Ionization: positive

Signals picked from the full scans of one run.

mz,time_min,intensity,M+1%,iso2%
726.673,17.76,4.3e1,-,-
401.936,17.76,4.2e1,-,-
511.489,17.76,3.9e1,-,-
545.469,17.76,3.9e1,-,-
421.336,17.76,3.8e1,-,-
694.501,17.76,3.5e1,-,-
487.367,17.76,3.4e1,-,-
945.828,17.76,3.1e1,-,-
495.470,17.76,2.6e1,-,-
1149.807,17.76,2.0e1,-,-
686.643,17.77,8.1e1,-,-
645.596,17.77,7.9e1,-,-
534.497,17.77,7.5e1,-,-
567.560,17.77,7.5e1,-,-
575.526,17.77,7.3e1,-,-
628.577,17.77,7.2e1,-,-
683.621,17.77,7.1e1,-,-
615.554,17.77,6.4e1,-,-
561.508,17.77,6.1e1,-,-
667.580,17.77,5.4e1,-,-
613.531,17.77,5.1e1,-,-
493.441,17.77,3.5e1,-,-
486.512,17.77,2.6e1,-,-
503.421,17.77,2.1e1,-,-
452.419,17.77,1.9e1,-,-
515.891,17.77,1.5e1,-,-
577.546,17.78,7.7e1,-,-
716.694,17.78,6.7e1,-,-
583.593,17.78,6.2e1,-,-
718.726,17.78,5.8e1,-,-
657.607,17.78,5.7e1,-,-
669.595,17.78,5.7e1,-,-
627.556,17.78,4.9e1,-,-
468.448,17.78,2.6e1,-,-
617.578,17.78,8.0e1,-,-
625.636,17.78,5.0e1,-,-
494.471,17.78,4.9e1,-,-
129.990,17.78,3.3e1,-,-
105.954,17.78,3.0e1,-,-
642.595,17.79,6.7e1,-,-
103.956,17.79,6.3e1,-,-
103.508,17.82,7.1e1,-,-
152.955,17.82,6.7e1,-,-
192.977,17.82,5.4e1,-,-
178.987,17.82,3.2e1,-,-
117.962,17.83,6.7e1,-,-
404.797,17.83,5.2e1,-,-
158.000,17.83,2.9e1,-,-
169.977,17.83,7.1e1,-,-
420.789,17.83,6.2e1,-,-
139.927,17.83,5.3e1,-,-
165.984,17.84,6.7e1,-,-
138.973,17.84,5.1e1,-,-
358.810,17.85,5.1e1,-,-
130.010,17.85,1.7e1,-,-
122.961,17.85,1.4e1,-,-
592.644,17.86,2.1e1,-,-
110.519,17.87,4.3e1,-,-
274.859,17.88,7.8e1,-,-
214.889,17.88,2.0e1,-,-
139.466,17.88,1.5e1,-,-
425.774,17.89,3.3e1,-,-
387.804,17.89,2.3e1,-,-
153.000,17.89,1.9e1,-,-
133.927,17.89,6.6e1,-,-
437.791,17.90,1.4e1,-,-
149.950,17.91,6.1e1,-,-
109.022,17.91,2.1e1,-,-
117.934,17.92,3.2e1,-,-
160.958,17.92,2.0e1,-,-
142.964,17.93,7.9e1,-,-
156.966,17.93,6.1e1,-,-
408.787,17.93,5.0e1,-,-
451.792,17.93,2.1e1,-,-
171.995,17.94,7.5e1,-,-
131.973,17.94,2.7e1,-,-
144.982,17.94,5.1e1,-,-
578.654,17.94,2.6e1,-,-
127.453,17.94,1.7e1,-,-
305.871,17.95,6.8e1,-,-
303.878,17.95,4.7e1,-,-
455.769,17.95,3.6e1,-,-
263.855,17.95,2.0e1,-,-
174.954,17.95,1.8e1,-,-
147.969,17.96,7.8e1,-,-
210.926,17.96,6.5e1,-,-
146.975,17.96,3.3e1,-,-
133.971,17.96,2.6e1,-,-
490.724,17.96,2.0e1,-,-
185.915,17.96,1.8e1,-,-
148.471,17.96,1.4e1,-,-
122.962,17.96,1.3e1,-,-
385.826,17.97,7.8e1,-,-
309.844,17.97,3.6e1,-,-
249.389,17.97,2.7e1,-,-
232.950,17.97,1.3e1,-,-
338.845,17.98,6.6e1,-,-
351.880,17.98,1.8e1,-,-
157.997,17.98,1.4e1,-,-
173.949,17.98,1.3e1,-,-
361.790,17.98,1.1e1,-,-
310.848,17.99,5.3e1,-,-
125.471,17.99,3.1e1,-,-
151.952,17.99,2.2e1,-,-
475.763,17.99,1.6e1,-,-
114.969,18.00,8.0e1,-,-
307.863,18.00,2.7e1,-,-
607.640,18.00,2.3e1,-,-
459.765,18.00,2.1e1,-,-
185.959,18.00,6.7e1,-,-
310.852,18.00,6.5e1,-,-
386.834,18.00,5.1e1,-,-
410.770,18.00,3.7e1,-,-
112.020,18.00,3.2e1,-,-
654.632,18.00,1.7e1,-,-
416.746,18.00,1.6e1,-,-
449.800,18.00,1.4e1,-,-
270.883,18.01,1.7e1,-,-
291.867,18.01,1.6e1,-,-
186.419,18.01,1.2e1,-,-
131.974,18.02,2.6e1,-,-
134.475,18.02,2.3e1,-,-
140.995,18.02,2.2e1,-,-
183.983,18.02,2.0e1,-,-
332.880,18.02,1.8e1,-,-
139.967,18.03,6.7e1,-,-
562.667,18.03,1.8e1,-,-
136.461,18.03,1.8e1,-,-
174.950,18.03,1.2e1,-,-
108.960,18.03,1.2e1,-,-
412.759,18.04,2.9e1,-,-
490.734,18.04,2.6e1,-,-
305.865,18.05,5.5e1,-,-
146.978,18.05,2.7e1,-,-
165.448,18.05,6.7e1,-,-
414.744,18.05,5.4e1,-,-
169.981,18.05,2.9e1,-,-
256.889,18.05,2.4e1,-,-
445.749,18.05,1.2e1,-,-
112.015,18.06,2.6e1,-,-
152.999,18.06,1.6e1,-,-
310.847,18.07,5.0e1,-,-
131.970,18.07,2.3e1,-,-
306.871,18.07,1.6e1,-,-
293.847,18.08,6.8e1,-,-
171.996,18.08,5.4e1,-,-
263.867,18.08,2.8e1,-,-
241.891,18.08,2.6e1,-,-
133.973,18.08,1.9e1,-,-
211.932,18.08,1.6e1,-,-
527.700,18.08,1.4e1,-,-
191.927,18.08,1.2e1,-,-
410.778,18.09,4.2e1,-,-
282.857,18.09,1.6e1,-,-
109.022,18.09,1.2e1,-,-
456.757,18.10,1.4e1,-,-
339.854,18.10,1.3e1,-,-
112.959,18.10,4.1e1,-,-
259.889,18.10,3.1e1,-,-
126.968,18.10,1.9e1,-,-
144.937,18.10,1.8e1,-,-
125.969,18.10,1.2e1,-,-
143.963,18.11,4.7e1,-,-
100.509,18.11,3.1e1,-,-
415.755,18.11,2.5e1,-,-
140.962,18.11,2.3e1,-,-
126.963,18.11,2.1e1,-,-
187.962,18.11,1.3e1,-,-
110.516,18.11,1.2e1,-,-
386.828,18.12,3.1e1,-,-
194.927,18.13,1.6e1,-,-
414.746,18.14,4.7e1,45,-
318.802,18.14,2.2e1,-,-
184.988,18.15,2.2e1,-,-
363.785,18.16,2.4e1,-,-
112.019,18.16,1.8e1,-,-
125.474,18.16,1.5e1,-,-
409.774,18.16,1.2e1,-,-
334.874,18.17,4.9e1,-,-
336.864,18.18,2.5e1,-,-
195.922,18.18,1.4e1,-,-
310.851,18.19,4.3e1,-,-
112.963,18.19,3.2e1,-,-
126.972,18.19,1.4e1,-,-
117.934,18.20,3.1e1,-,-
275.887,18.20,2.6e1,-,-
100.509,18.21,1.8e1,-,-
236.939,18.21,1.6e1,-,-
146.971,18.21,1.2e1,-,-
139.963,18.23,4.6e1,-,-
115.972,18.23,4.2e1,-,-
147.965,18.23,1.7e1,-,-
151.952,18.25,1.9e1,-,-
195.914,18.25,1.2e1,-,-
293.844,18.26,2.9e1,-,-
112.958,18.26,2.6e1,-,-
117.938,18.26,2.5e1,-,-
259.887,18.26,1.8e1,-,-
263.863,18.27,3.1e1,-,-
149.954,18.27,2.1e1,-,-
111.968,18.27,4.1e1,-,-
165.449,18.28,1.6e1,-,-
408.790,18.29,2.3e1,-,-
410.765,18.29,1.2e1,-,-
131.933,18.30,1.8e1,-,-
149.950,18.31,1.2e1,-,-
143.962,18.32,4.2e1,-,-
153.947,18.32,1.5e1,-,-
303.874,18.32,1.3e1,-,-
140.990,18.32,1.3e1,-,-
408.787,18.34,2.0e1,-,-
146.943,18.37,1.7e1,-,-
135.949,18.38,2.3e1,-,-
118.944,18.38,3.6e1,-,-
110.019,18.38,1.3e1,-,-
142.959,18.43,3.1e1,-,-
117.935,18.46,4.8e1,-,-
100.932,18.47,2.1e1,-,-
142.962,18.48,3.8e1,-,-
159.970,18.48,3.3e1,-,-
139.966,18.49,3.0e1,-,-
112.960,18.50,1.5e1,-,-
182.977,18.53,2.6e1,-,-
234.948,18.53,1.6e1,-,-
146.940,18.54,2.6e1,-,-
118.945,18.54,5.4e1,-,-
145.930,18.55,3.5e1,-,-
258.884,18.56,4.7e1,-,-
146.935,18.57,1.8e1,-,-
100.937,18.58,1.7e1,-,-
117.936,18.60,4.1e1,-,-
107.953,18.61,2.0e1,-,-
163.946,18.63,1.4e1,-,-
145.931,18.64,4.3e1,-,-
186.961,18.64,3.0e1,-,-
128.952,18.65,5.2e1,-,-
107.948,18.65,2.0e1,-,-
135.945,18.65,2.9e1,-,-
193.925,18.65,1.9e1,-,-
115.961,18.68,1.2e1,-,-
159.968,18.70,3.0e1,-,-
117.934,18.72,4.2e1,-,-
163.944,18.73,1.5e1,-,-
263.865,18.74,1.5e1,-,-
139.965,18.76,3.0e1,-,-
100.932,18.76,2.2e1,-,-
146.939,18.76,2.5e1,-,-
143.961,18.78,3.5e1,-,-
258.885,18.80,3.1e1,-,-
145.931,18.81,4.5e1,-,-
263.867,18.82,1.3e1,-,-
338.837,18.84,1.2e1,-,-
128.955,18.85,4.6e1,-,-
107.950,18.85,2.5e1,-,-
100.934,18.87,1.8e1,-,-
159.967,18.90,1.9e1,-,-
117.937,18.91,4.6e1,-,-
186.959,18.91,3.2e1,-,-
128.952,18.93,4.2e1,-,-
142.958,18.93,2.3e1,-,-
258.882,18.94,2.1e1,-,-
195.913,18.96,1.2e1,-,-
262.853,18.96,1.2e1,-,-
117.934,18.98,4.2e1,-,-
193.920,18.98,1.5e1,-,-
146.939,18.99,2.6e1,-,-
135.949,19.03,3.9e1,-,-
142.965,19.03,2.2e1,-,-
143.960,19.04,2.8e1,-,-
107.953,19.05,2.5e1,-,-
135.944,19.06,3.8e1,-,-
118.943,19.07,6.5e1,-,-
163.943,19.07,1.7e1,-,-
145.930,19.08,5.0e1,-,-
186.959,19.08,2.5e1,-,-
158.962,19.15,6.8e1,-,-
142.960,19.16,1.8e1,-,-
146.940,19.19,1.8e1,-,-
182.958,19.19,1.2e1,-,-
139.966,19.20,1.2e1,-,-
100.931,19.20,1.3e1,-,-
143.959,19.22,2.8e1,-,-
262.860,19.22,1.6e1,-,-
107.951,19.24,2.4e1,-,-
100.935,19.26,1.8e1,-,-
145.934,19.26,4.7e1,-,-
163.944,19.26,1.7e1,-,-
146.936,19.28,2.1e1,-,-
128.951,19.30,4.8e1,-,-
142.963,19.30,1.5e1,-,-
100.930,19.33,1.2e1,-,-
263.865,19.37,1.3e1,-,-
158.960,19.40,5.3e1,-,-
118.943,19.40,4.3e1,-,-
139.964,19.40,1.5e1,-,-
146.937,19.43,1.5e1,-,-
